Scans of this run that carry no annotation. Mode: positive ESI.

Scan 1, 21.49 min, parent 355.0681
        MZ       Int.
=====================
   73.0464          7
   91.0569        100
   93.0362          3
  109.0675          4
  114.0729         18
  268.9776         35
  285.0089         71
  286.9881         27
  303.0194         45
  304.9981          6
  339.0368          3
  355.0691         76

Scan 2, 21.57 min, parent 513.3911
        MZ       Int.
=====================
   85.0643         30
   85.1007         64
  109.1004         31
  111.1163         35
  133.1007         28
  135.1160         35
  147.1161         41
  149.0954         28
  149.1318         35
  161.1324         35
  163.1471         31
  177.0901         37
  187.1477         58
  189.1630         32
  205.1581         31
  247.2411         31
  251.1269         57
  267.1211         29
  303.1953         28
  345.3140         34
  443.3510        100
  495.3833         77

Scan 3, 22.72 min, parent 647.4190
        MZ       Int.
=====================
   54.0002          3
   57.0795          3
   59.0382          3
   60.0473          3
   69.0719          3
   95.8824          4
  113.9748          4
  132.8749          3
  134.9800          3
  147.1172          4
  166.0659          4
  171.0027          4
  185.9027          3
  205.9108          3
  238.8768          3
  303.7870          4
  476.1552          4
  479.2304         33
  535.2952        100
  591.3563         77
  647.4205         54

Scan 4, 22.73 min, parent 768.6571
        MZ       Int.
=====================
   97.1002          5
  108.1472          2
  111.1163          3
  124.0380          2
  125.1311          2
  126.0545         14
  218.7818          2
  261.7101          2
  358.3095          2
  376.3194        100
  444.5464          2
  464.6729          2
  476.1674          2
  519.7338          3
  632.9207          2
  676.2275          2
  704.0457          2
  768.6583         73

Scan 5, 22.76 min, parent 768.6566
        MZ       Int.
=====================
   97.1015          4
  111.1171          4
  125.1330          2
  126.0546         13
  194.8966          3
  213.9809          2
  226.2613          2
  256.7979          2
  319.0686          2
  321.6821          2
  358.3109          2
  369.2643          2
  376.3201        100
  377.3278          2
  496.0640          3
  516.3829          2
  532.9367          2
  672.9367          2
  714.5779          2
  719.6787          2
  735.9279          2
  768.6594         77

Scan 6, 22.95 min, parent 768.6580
        MZ       Int.
=====================
   83.0848          2
   97.1003          3
  111.1164          3
  126.0546         19
  348.3233          2
  358.3088          3
  376.3200        100
  377.3235          8
  768.6589         70

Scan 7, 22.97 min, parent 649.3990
        MZ       Int.
=====================
  175.1116          7
  307.1089         12
  331.1088         16
  363.1711         58
  387.1713         95
  419.2324         10
  425.1524          3
  439.2024          5
  443.2340          5
  481.2127         30
  495.2647         21
  537.2755        100
  551.3286          3
  589.5344          2
  593.3376         25
  607.5412          4
  649.4033          3

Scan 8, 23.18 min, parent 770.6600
        MZ       Int.
=====================
   84.0804          3
  126.0546         18
  127.0580          6
  129.8842          4
  269.9980          4
  289.3275          4
  339.2951          3
  365.8105          3
  376.3193         31
  377.3227         68
  378.3268         26
  386.7317          4
  395.7100          3
  440.0500          3
  442.6650          4
  449.7608          3
  541.5709          4
  543.5092          4
  567.7056          3
  567.8525          4
  663.2882          5
  770.6642        100

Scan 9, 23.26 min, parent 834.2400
        MZ       Int.
=====================
   91.0570         30
  167.0548         67
  225.0427         23
  239.0944         87
  240.0950         22
  241.0923         22
  285.0098         18
  299.0609        100
  300.0607         41
  301.0595         45
  303.0190         18
  344.9773         17
  355.0685         80
  356.0691         40
  357.0658         63
  359.0278         55
  360.0295         19
  361.0266         33
  373.0794         18
  416.0384         13
  417.0323         13
  420.9922         12

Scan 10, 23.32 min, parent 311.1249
        MZ       Int.
=====================
  142.9382        100
  160.9491          8
  183.9646          3
  311.1251         85

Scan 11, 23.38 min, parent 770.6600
        MZ       Int.
=====================
   56.0724          3
   60.9132          2
   64.9660          3
   69.9965          3
  111.1166          4
  126.0544         17
  127.0580          8
  149.0590          3
  210.8970          3
  216.8367          3
  253.8456          5
  326.9250          3
  376.3201         38
  377.3233         82
  378.3264         39
  482.0545          3
  484.6930          3
  509.6569          3
  576.6833          3
  770.6651        100

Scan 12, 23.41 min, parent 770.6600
        MZ       Int.
=====================
   62.9886          3
   66.0274          3
   83.0854          3
  124.0391          3
  126.0546         17
  127.0574          6
  139.8560          3
  317.7475          3
  324.2540          3
  376.3199         46
  377.3236         72
  378.3257         35
  392.3609          3
  423.9741          3
  493.3991          3
  593.2336          4
  723.5468          3
  770.6656        100

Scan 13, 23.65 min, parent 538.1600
        MZ       Int.
=====================
   91.0568         12
  149.0445         10
  167.0549         51
  168.0550          9
  169.0512         15
  223.0629          8
  225.0612          4
  239.0943         11
  241.0914          6
  281.0497          4
  283.0483          6
  299.0608         76
  300.0614         42
  301.0584        100
  344.9737          8
  345.9752          6
  346.9731         19
  359.0275          7
  360.0292          5
  361.0260         17
  416.0388          4
  417.0333         24

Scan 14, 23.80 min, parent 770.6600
        MZ       Int.
=====================
   55.9710          2
   69.0698          3
   75.9687          2
  126.0547         18
  150.0126          3
  187.2280          2
  222.8432          2
  235.9654          3
  236.8950          2
  276.8563          2
  333.8255          2
  340.2231          3
  376.3190         35
  377.3231         73
  378.3266         35
  459.3424          2
  476.7537          3
  538.5922          3
  590.4029          4
  662.7437          3
  681.8687          3
  770.6649        100

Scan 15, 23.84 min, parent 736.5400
        MZ       Int.
=====================
   71.0853          5
  109.9004          6
  128.1139          6
  134.8765          4
  159.2017          4
  183.8237          6
  210.7977          6
  236.1497         13
  327.0765         22
  380.8918          6
  446.6544          5
  453.2180         72
  469.3282          5
  472.3617         18
  500.3958         28
  535.4409          5
  579.3578        100
  600.4519          6
  682.6824          5
  705.5011         41

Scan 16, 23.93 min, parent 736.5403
        MZ       Int.
=====================
   79.0509          5
  137.1611          5
  165.0939          5
  205.9892          5
  236.1495         16
  271.9636          5
  289.8325          4
  327.0764         26
  353.1473          7
  361.8917          5
  391.8022          5
  453.2182         88
  471.7423          5
  472.3651         14
  482.3818          9
  500.1221          8
  500.3917         34
  519.0908          7
  550.6998          4
  579.3571        100
  705.4976         70
  714.2667          5

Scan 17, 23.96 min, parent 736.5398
        MZ       Int.
=====================
   71.0853          4
  111.9275          4
  139.8345          4
  155.0515          4
  156.0288          4
  187.2294          6
  228.2070          4
  232.9173          4
  236.1490         11
  263.8857          6
  327.0775         24
  382.3379          4
  453.2182         68
  472.3651         10
  474.3825          4
  482.3767          4
  500.3904         22
  579.3578        100
  600.1851          4
  659.8198          4
  705.4980         45
  716.1853          5

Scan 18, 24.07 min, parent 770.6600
        MZ       Int.
=====================
  126.0545         16
  127.0572          4
  149.8756          3
  200.2238          3
  206.1914          3
  241.9088          3
  342.7566          3
  376.3193         49
  377.3231         74
  378.3269         35
  414.7087          3
  612.5103          5
  770.6656        100

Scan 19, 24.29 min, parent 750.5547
        MZ       Int.
=====================
   50.0449          3
   71.0854          3
   84.0087          3
   85.1010          4
   89.0522          3
  108.9770          3
  160.8550          2
  195.7684          3
  205.8643          3
  222.0997          2
  231.2340          3
  327.0779         22
  333.9070          3
  336.9607          2
  394.7708          3
  447.1918          3
  453.2174         72
  479.2813          3
  536.0127          3
  579.3579        100
  610.5115          3
  705.4980         55

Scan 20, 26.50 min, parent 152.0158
        MZ       Int.
=====================
  110.0595          1
  152.0161        100

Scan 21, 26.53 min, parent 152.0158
        MZ       Int.
=====================
  124.0756          1
  152.0161        100

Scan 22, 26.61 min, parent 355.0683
        MZ       Int.
=====================
   73.0466          6
   91.0570        100
  107.9359          2
  109.0676          6
  114.0731         10
  188.7841          2
  217.7960          2
  223.0196          2
  236.9560          3
  250.2516          3
  266.9981          4
  268.9782         30
  285.0093         65
  286.9882         27
  303.0195         53
  304.9988          3
  337.1784          3
  355.0689         78

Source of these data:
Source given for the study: environmental samples
Acquired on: LTQ Orbitrap Elite
Study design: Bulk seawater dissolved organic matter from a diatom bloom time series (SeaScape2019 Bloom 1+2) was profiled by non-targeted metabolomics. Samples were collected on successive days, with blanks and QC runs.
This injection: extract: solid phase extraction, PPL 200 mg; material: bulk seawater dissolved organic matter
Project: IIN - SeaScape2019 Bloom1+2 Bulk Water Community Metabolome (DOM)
